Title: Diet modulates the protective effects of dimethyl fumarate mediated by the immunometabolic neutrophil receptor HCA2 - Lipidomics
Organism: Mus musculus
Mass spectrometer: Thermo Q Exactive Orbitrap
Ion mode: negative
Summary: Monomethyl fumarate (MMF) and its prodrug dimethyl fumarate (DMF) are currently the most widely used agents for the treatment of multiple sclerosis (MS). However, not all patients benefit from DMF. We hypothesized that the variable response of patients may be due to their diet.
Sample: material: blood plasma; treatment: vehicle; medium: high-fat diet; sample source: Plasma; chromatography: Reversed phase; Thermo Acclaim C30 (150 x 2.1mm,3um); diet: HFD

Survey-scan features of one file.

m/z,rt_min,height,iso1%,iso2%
2461.672,7.77,3.4e5,-,-
1878.052,7.77,3.0e5,100,-
814.563,7.77,2.8e5,-,-
2547.613,7.77,2.6e5,185,-
1946.045,7.77,1.8e5,75,59
1258.483,7.77,1.6e5,-,-
1066.478,7.77,8.0e4,-,-
1800.053,7.82,5.5e5,-,-
1867.037,7.82,3.5e5,-,-
862.562,7.82,1.8e5,-,-
2607.603,7.82,1.5e5,-,-
2521.610,7.82,1.4e5,-,-
405.189,7.82,1.3e5,-,-
2537.605,7.82,1.2e5,164,-
703.540,7.86,5.4e5,40,-
1769.097,7.86,4.2e5,-,-
771.519,7.86,3.8e5,61,-
1843.040,7.86,3.1e5,-,-
1787.080,7.86,2.3e5,-,-
2512.620,7.86,1.8e5,153,-
2624.581,7.86,1.6e5,115,98
1836.074,7.86,1.6e5,-,-
2590.590,7.86,1.5e5,72,-
2614.583,7.86,1.5e5,85,-
2692.566,7.86,1.2e5,124,-
2609.587,7.86,9.7e4,128,-
2729.597,7.86,9.2e4,-,-
1700.109,7.92,6.8e5,82,-
2420.623,7.92,5.9e5,131,-
1650.093,7.92,5.1e5,83,-
1775.051,7.92,4.8e5,119,-
767.486,7.92,3.8e5,-,-
2557.599,7.92,3.0e5,97,55
2488.615,7.92,3.0e5,165,-
2414.671,7.92,2.8e5,90,-
782.533,7.92,2.7e5,-,-
2582.611,7.92,2.5e5,131,-
2432.640,7.92,2.2e5,-,-
2364.651,7.92,2.1e5,95,-
2470.630,7.92,1.2e5,-,-
940.534,7.92,1.2e5,-,-
2636.592,7.92,1.1e5,-,-
2619.601,7.92,1.0e5,-,-
2687.581,7.92,8.4e4,-,-
2675.591,7.92,6.3e4,-,-
1733.077,7.96,7.6e5,117,81
816.532,7.96,7.4e5,48,34
870.586,7.96,7.3e5,50,-
2457.654,7.96,7.2e5,152,-
1812.084,7.96,6.0e5,107,57
2525.637,7.96,5.8e5,143,87
1682.139,7.96,5.4e5,-,-
2446.642,7.96,4.7e5,144,-
2594.624,7.96,4.3e5,-,-
843.550,7.96,4.1e5,-,-
2482.654,7.96,3.0e5,79,-
908.563,7.96,2.5e5,57,-
1880.062,7.96,2.4e5,131,-
1690.108,7.96,2.1e5,-,-
1869.047,7.96,2.0e5,125,-
2585.612,7.96,1.9e5,-,-
2661.592,7.96,1.7e5,116,96
2551.625,7.96,1.6e5,-,-
2539.618,7.96,1.4e5,-,-
1599.097,7.96,1.4e5,-,-
2669.580,7.96,1.4e5,-,-
2650.592,7.96,1.4e5,120,-
2641.598,7.96,1.3e5,-,-
911.535,7.96,1.0e5,-,-
1683.058,8.02,5.2e5,104,-
968.563,8.02,4.3e5,54,-
1801.065,8.02,4.1e5,113,67
2396.629,8.02,2.5e5,93,-
2533.608,8.02,2.4e5,76,-
752.523,8.02,2.3e5,-,-
2522.594,8.02,2.2e5,95,-
2500.615,8.02,2.0e5,-,-
1741.033,8.02,1.6e5,-,-
1758.097,8.02,1.4e5,-,-
2601.583,8.02,1.4e5,-,-
1754.054,8.02,1.4e5,-,-
1872.050,8.02,9.6e4,-,-
1937.042,8.02,9.5e4,-,-
969.494,8.09,7.4e5,51,-
762.574,8.09,7.0e5,-,-
1098.510,8.09,5.3e5,53,18
1019.510,8.09,4.8e5,43,-
1037.481,8.09,4.1e5,58,-
1751.045,8.09,3.9e5,97,-
1718.077,8.09,2.3e5,-,-
1819.028,8.09,2.2e5,96,51
1087.497,8.09,2.0e5,76,-
1036.551,8.09,1.9e5,-,-
976.551,8.09,1.5e5,-,-
830.496,8.09,1.4e5,-,-
1948.057,8.09,1.4e5,120,-
1888.026,8.09,1.2e5,69,-
1044.539,8.09,8.3e4,-,-
1166.498,8.15,2.7e5,51,-
995.511,8.20,7.5e5,-,-
